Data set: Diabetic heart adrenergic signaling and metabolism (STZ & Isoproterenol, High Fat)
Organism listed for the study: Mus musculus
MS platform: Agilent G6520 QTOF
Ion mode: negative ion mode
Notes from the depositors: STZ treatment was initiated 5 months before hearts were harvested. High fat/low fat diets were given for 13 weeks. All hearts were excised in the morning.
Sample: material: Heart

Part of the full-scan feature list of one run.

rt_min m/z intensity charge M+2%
1.00 442.136 2.1e3 - -
1.08 289.059 2.1e3 1 -
1.15 233.000 2.2e3 - -
1.20 233.045 1.7e3 - -
1.33 406.160 1.7e3 - -
1.46 285.101 2.4e3 - -
1.60 249.039 2.0e3 - -
1.61 233.047 2.5e3 - -
1.61 543.282 1.8e3 - -
1.63 122.970 5.1e3 - -
1.63 502.256 2.2e3 - -
1.63 390.133 2.0e3 - -
1.63 531.282 1.9e3 1 -
1.63 491.266 1.7e3 1 -
1.65 276.054 2.4e3 - -
1.65 317.098 1.8e3 - -
1.66 503.277 2.6e3 - -
1.66 329.097 2.5e3 - -
1.66 501.268 2.3e3 - -
1.66 473.272 1.9e3 - -
1.66 316.068 1.6e3 - -
1.66 372.137 1.6e3 - -
1.68 247.045 9.1e3 1 38
1.68 345.093 8.1e3 1 46
1.68 388.135 3.5e3 - -
1.68 503.269 2.8e3 1 56
1.68 461.276 2.5e3 - -
1.68 389.129 2.5e3 - -
1.68 116.967 2.4e3 - -
1.68 486.255 2.3e3 - -
1.68 517.279 2.2e3 1 54
1.68 472.250 2.2e3 - -
1.68 513.292 1.9e3 - -
1.68 431.180 1.9e3 - -
1.68 488.264 1.8e3 - -
1.70 325.026 6.1e3 1 48
1.70 274.056 6.0e3 - -
1.70 339.038 3.5e3 - -
1.70 470.259 3.4e3 - -
1.70 489.277 2.9e3 - -
1.70 331.107 2.7e3 - -
1.70 515.283 2.3e3 - -
1.70 529.286 2.3e3 - -
1.70 474.248 2.0e3 - -
1.70 258.925 1.8e3 - -
1.70 415.180 1.7e3 - -
1.73 141.019 4.0e3 - -
1.73 407.282 2.2e3 - -
1.75 160.843 1.7e3 - -
1.83 194.908 1.8e3 - -
1.84 433.296 4.3e3 - -
1.84 195.812 2.8e3 - -
1.86 487.282 4.1e3 1 -
1.86 197.809 3.9e3 - -
1.88 416.270 1.8e3 - -
1.88 491.260 1.7e3 - -
1.88 601.258 1.6e3 - -
1.91 297.046 2.0e3 - -
1.91 515.265 1.6e3 - -
1.91 447.246 1.6e3 - -
1.93 365.243 1.9e3 - -
1.93 543.236 1.7e3 - -
1.93 461.267 1.7e3 - -
1.96 997.016 3.7e3 1 -
1.98 585.337 2.7e3 - -
1.98 270.209 2.3e3 1 -
1.98 581.961 1.8e3 - -
1.99 242.177 5.4e4 - -
1.99 226.181 2.5e3 - -
1.99 390.293 2.5e3 - -
1.99 368.318 1.8e3 - -
1.99 621.317 1.6e3 - -
2.01 157.124 3.9e4 1 -
2.01 308.297 4.2e3 1 -
2.01 350.308 3.5e3 1 -
2.01 214.145 3.0e3 - -
2.01 352.321 2.3e3 - -
2.01 113.061 1.6e3 - -
2.03 255.234 3.4e4 1 3
2.03 59.015 1.0e4 - -
2.03 613.266 1.8e3 - -
2.03 493.238 1.7e3 - -
2.04 223.134 3.8e3 - -
2.04 428.340 1.7e3 1 -
2.06 996.010 1.5e4 - -
2.06 243.180 8.0e3 - -
2.06 123.012 4.3e3 - -
2.06 420.288 1.6e3 - -
2.08 336.328 7.7e4 1 4
2.08 283.265 5.0e4 1 2
2.08 417.323 1.7e4 - -
2.08 599.237 1.0e4 1 28
2.08 389.294 9.1e3 - -
2.08 331.269 5.8e3 1 -
2.08 793.312 4.8e3 1 31
2.08 329.289 4.8e3 - -
2.08 391.288 4.0e3 - -
2.08 426.359 3.6e3 - -
2.08 727.994 3.1e3 - -
2.08 479.184 2.9e3 1 -
2.08 563.554 1.9e3 1 -
2.08 330.292 1.8e3 - -
2.09 405.158 1.4e4 1 -
2.09 401.328 1.1e4 - -
2.09 223.029 8.6e3 1 19
2.09 297.048 6.5e3 1 22
2.09 239.060 6.5e3 1 -
2.09 551.344 5.3e3 1 32
2.09 165.041 5.0e3 - -
2.09 641.573 4.8e3 1 23
2.09 366.336 4.2e3 1 -
2.09 313.081 3.3e3 1 -
2.09 403.318 3.1e3 - -
2.09 359.119 2.9e3 1 -
2.09 371.069 2.9e3 - -
2.09 345.284 2.7e3 - -
2.09 405.302 2.5e3 - -
2.09 473.383 2.2e3 - -
2.09 149.009 1.9e3 - -
2.11 258.922 5.9e3 - -
2.11 92.928 2.3e3 - -
2.11 270.799 1.9e3 - -
2.11 266.804 1.8e3 - -
2.13 108.997 9.1e3 - -
2.13 599.529 6.0e3 1 40
2.13 247.043 4.4e3 1 -
2.13 268.801 2.7e3 - -
2.13 1165.260 1.9e3 1 57
2.14 587.321 8.8e3 1 57
2.14 404.306 4.3e3 - -
2.14 509.362 3.7e3 1 44
2.14 1017.224 3.1e3 1 55
2.14 1016.226 2.6e3 - -
2.14 1015.224 2.5e3 - -
2.14 186.974 2.3e3 - -
2.14 1091.240 2.2e3 1 70
2.14 136.933 2.1e3 - -
2.14 1090.240 1.7e3 - -
2.16 365.249 4.9e3 1 -
2.16 751.575 1.6e3 1 -
2.18 393.278 2.2e4 1 33
2.18 402.316 6.8e3 - -
2.18 1159.992 1.6e3 - -
2.19 677.550 2.1e4 1 64
2.19 681.534 3.8e3 1 -
2.23 653.458 2.9e3 - -
2.24 991.953 2.7e3 1 35
2.24 515.163 1.8e3 - -
2.26 691.978 2.5e3 - -
2.28 132.921 2.0e3 - -
2.28 115.921 1.6e3 - -
2.29 982.992 4.7e4 1 4
2.29 119.036 2.1e4 - -
2.29 709.943 5.8e3 1 37
2.29 841.968 4.8e3 1 11
2.31 955.974 4.8e5 1 33
2.33 441.134 6.4e4 1 43
2.33 116.929 1.9e4 - -
2.33 134.895 1.7e4 - -
2.33 635.213 7.1e3 1 -
2.33 321.076 6.5e3 1 42
2.33 136.892 6.4e3 1 -
2.33 501.101 3.1e3 1 52
2.33 395.097 2.5e3 - -
2.33 135.895 2.2e3 - -
2.33 575.248 2.2e3 - -
2.33 638.210 1.7e3 - -
2.33 383.068 1.7e3 - -
2.34 117.929 2.2e3 - -
2.34 431.177 2.0e3 - -
2.36 367.245 2.3e4 1 39
2.36 325.035 8.6e3 1 47
2.36 521.111 5.7e3 1 -
2.36 520.113 4.6e3 - -
2.36 519.217 3.2e3 - -
2.36 593.252 2.5e3 - -
2.36 649.282 2.4e3 - -
2.36 533.221 2.1e3 - -
2.36 505.218 2.1e3 - -
2.36 399.054 2.0e3 - -
2.36 563.246 2.0e3 - -
2.36 461.188 1.9e3 - -
2.36 577.254 1.7e3 - -
2.36 723.319 1.7e3 - -
2.36 665.292 1.6e3 - -
2.36 633.284 1.6e3 - -
2.36 521.228 1.6e3 - -
2.38 211.080 2.1e4 1 6
2.38 331.268 1.8e4 1 7
2.38 93.035 1.5e4 1 -
2.38 465.129 5.1e3 1 -
2.38 258.922 4.9e3 - -
2.38 641.571 2.3e3 - -
2.38 330.920 1.8e3 - -
2.39 391.289 2.2e4 1 -
2.39 405.157 1.8e4 1 11
2.39 59.015 1.0e4 - -
2.39 271.101 8.7e3 1 -
2.39 289.059 6.9e3 - -
2.39 285.099 5.5e3 1 -
2.39 599.236 2.9e3 - -
2.39 255.088 2.5e3 - -
2.39 157.123 1.9e3 - -
2.42 146.028 2.2e3 - -
2.44 996.011 4.8e3 1 8
2.47 197.808 2.5e3 - -
2.66 375.133 3.5e3 - -
2.67 255.089 5.1e3 1 -
2.69 411.109 8.0e3 1 32
2.96 248.974 1.6e3 - -
3.01 421.228 5.9e4 1 8
3.02 241.074 3.9e3 1 -
3.09 351.222 2.3e3 - -
3.10 337.207 2.5e3 1 -
3.12 307.195 3.6e3 1 -
3.12 381.233 2.3e3 - -
3.12 323.191 2.3e3 - -
3.14 395.250 2.0e3 - -
3.14 411.242 1.6e3 - -
3.15 293.180 7.3e3 1 -
3.15 367.228 2.6e3 1 -
3.15 395.247 1.7e3 - -
3.17 309.178 2.7e3 - -
3.17 353.203 1.9e3 - -
3.19 279.165 3.0e3 1 -
3.22 426.970 1.7e3 - -
3.24 265.149 1.1e4 1 -
3.27 349.207 4.9e3 1 -
3.29 134.048 5.9e3 - -
3.34 339.201 2.4e3 - -
3.39 325.185 9.2e3 1 -
3.40 207.070 1.2e4 - -
3.44 311.170 9.8e3 1 8
3.52 297.154 3.8e3 1 -
3.73 247.042 1.7e4 - -
3.78 427.129 2.7e3 - -
3.80 101.026 2.6e3 - -
3.83 251.097 8.2e3 1 -
3.87 248.046 1.9e3 - -
3.87 465.131 1.7e3 - -
3.88 209.068 7.7e3 - -
3.92 248.974 2.2e3 - -
3.93 245.045 3.8e4 - -
3.93 313.042 7.1e3 1 -
3.93 391.020 3.1e3 - -
3.95 312.045 2.1e3 - -
3.97 429.136 4.2e3 - -
4.05 246.048 3.6e3 - -
4.10 89.026 1.7e3 - -
4.12 249.040 1.7e3 - -
4.35 297.245 3.5e3 1 18
4.38 255.234 9.3e4 1 2
4.38 269.248 4.6e3 1 -
4.40 233.001 1.9e3 - -
4.41 241.218 3.6e3 - -
4.48 312.910 1.9e3 - -
4.50 283.266 1.1e5 1 2
4.53 227.203 7.8e3 1 -
4.85 199.171 4.0e3 - -
4.85 286.913 1.8e3 - -
5.04 249.040 1.9e3 - -
5.16 325.031 2.4e3 - -
5.24 176.046 3.3e3 - -
5.31 313.181 2.5e3 1 -
5.43 171.140 2.6e3 - -
5.44 208.936 2.9e3 - -
5.56 285.101 2.5e3 - -
5.66 406.157 1.7e3 - -
5.79 233.002 1.7e3 - -
5.91 157.124 1.2e4 1 -
5.92 208.072 2.0e3 - -
6.12 176.897 1.6e3 - -
6.16 208.936 2.7e3 - -
6.19 233.001 1.7e3 - -
6.42 406.160 2.0e3 - -
6.49 143.109 6.0e3 1 -
6.57 110.978 1.7e3 - -
7.13 129.093 2.3e3 - -
7.13 270.210 1.9e3 - -
7.15 175.044 2.2e4 - -
7.71 115.078 4.6e3 1 -
7.73 233.044 1.8e3 - -
7.76 289.061 2.1e3 - -
7.80 194.907 6.0e3 - -
7.96 242.177 4.2e4 1 -
7.96 278.153 1.8e3 - -
8.15 233.045 2.2e3 - -
8.15 233.003 2.0e3 - -
8.44 228.161 4.5e3 1 -
8.68 121.030 3.9e3 1 -
8.68 571.499 2.8e3 1 -
8.74 637.209 1.8e3 - -
8.76 233.002 2.5e3 - -
9.01 214.146 2.3e3 - -
9.01 176.984 2.1e3 - -
9.12 246.899 2.0e3 - -
9.26 233.045 2.0e3 - -
9.27 246.899 2.4e3 - -
9.29 180.928 1.8e3 - -
9.37 122.969 5.9e3 - -
9.37 285.098 1.6e3 - -
9.41 271.101 2.1e3 - -
9.44 238.886 1.8e3 - -
9.46 116.965 3.6e3 - -
9.60 188.940 3.8e3 - -
9.77 198.894 2.1e3 - -
9.97 208.935 4.1e3 - -
10.00 232.925 6.1e3 - -
10.00 286.911 2.4e3 1 51
10.04 194.909 3.5e3 - -
10.05 92.929 2.3e3 - -
10.14 246.898 1.8e3 - -
10.27 188.940 3.2e3 - -
10.27 246.899 2.0e3 - -
10.40 141.018 5.6e3 - -
10.40 327.028 1.6e3 - -
10.63 194.914 1.9e3 - -
10.70 176.984 1.8e3 - -
10.72 437.088 4.6e3 1 -
10.88 286.908 1.8e3 1 -
11.28 247.043 6.7e3 1 -
11.31 276.051 1.8e3 - -
11.38 487.280 1.9e3 - -
11.38 519.112 1.8e3 - -
11.41 197.809 2.4e3 - -
11.44 274.054 3.7e3 - -
11.53 388.134 1.6e3 - -
11.58 347.093 1.9e3 - -
11.59 249.039 3.1e3 - -
11.61 195.812 2.0e3 - -
11.89 405.158 1.8e3 - -
12.03 325.026 4.9e3 - -
12.22 345.091 4.1e3 - -
12.27 470.257 1.7e3 1 -
12.51 489.278 1.9e3 - -
12.52 347.093 1.9e3 - -
12.71 249.040 2.2e3 - -
12.84 405.161 1.7e3 - -
13.07 489.282 2.6e3 - -
13.22 116.965 1.7e3 - -
13.37 515.286 1.7e3 - -
13.37 196.905 1.6e3 - -
13.38 327.026 2.4e3 - -
13.97 249.038 2.0e3 - -
14.00 339.036 1.9e3 - -
14.05 347.094 1.6e3 - -
14.06 287.914 1.6e3 - -
14.08 327.021 1.8e3 - -
14.16 463.284 1.6e3 - -
14.20 194.909 4.7e3 - -
14.21 598.013 1.7e3 1 45
14.23 662.103 2.3e4 1 8
14.23 684.082 2.1e3 - -
14.23 408.014 1.9e3 - -
14.23 576.031 1.7e3 1 -
14.23 328.045 1.6e3 - -
14.25 540.056 2.5e5 1 4
14.25 562.037 2.1e4 1 5
14.25 720.061 1.1e4 1 42
14.25 578.015 3.8e3 - -
14.25 619.995 2.1e3 1 48
14.35 461.275 3.0e3 - -
14.38 174.957 2.3e3 - -
14.38 327.025 1.9e3 - -
14.41 501.267 1.8e3 - -
14.58 327.023 2.1e3 - -
14.60 463.278 1.8e3 - -
14.86 198.957 1.6e3 - -
14.93 503.278 2.4e3 - -
15.03 447.276 2.6e3 - -
15.36 501.268 1.7e3 - -
15.44 390.256 2.0e3 - -
15.47 249.039 1.8e3 - -
15.61 272.886 1.7e3 - -
15.81 434.299 2.4e3 - -
15.86 581.369 2.1e3 - -
16.14 249.039 1.7e3 - -
16.19 462.274 1.8e3 - -
16.24 435.286 2.0e3 - -
16.25 174.959 1.8e3 - -
16.27 247.043 3.7e3 - -
16.30 476.333 1.6e3 - -
16.34 473.281 1.9e3 - -
16.44 274.054 2.2e3 - -
16.44 327.022 1.8e3 - -
16.54 339.036 1.7e3 - -
16.55 434.299 2.6e3 - -
16.55 174.958 1.8e3 - -
16.63 449.292 2.8e3 - -
16.65 489.280 3.5e3 - -
16.75 462.277 1.8e3 - -
16.75 473.277 1.7e3 - -
16.78 462.271 1.7e3 - -
16.95 345.093 2.6e3 - -
17.22 473.279 1.6e3 - -
17.28 487.285 5.9e3 - -
17.30 807.991 1.9e3 - -
17.33 476.334 1.8e3 - -
17.41 488.285 2.3e3 - -
17.41 174.957 2.0e3 - -
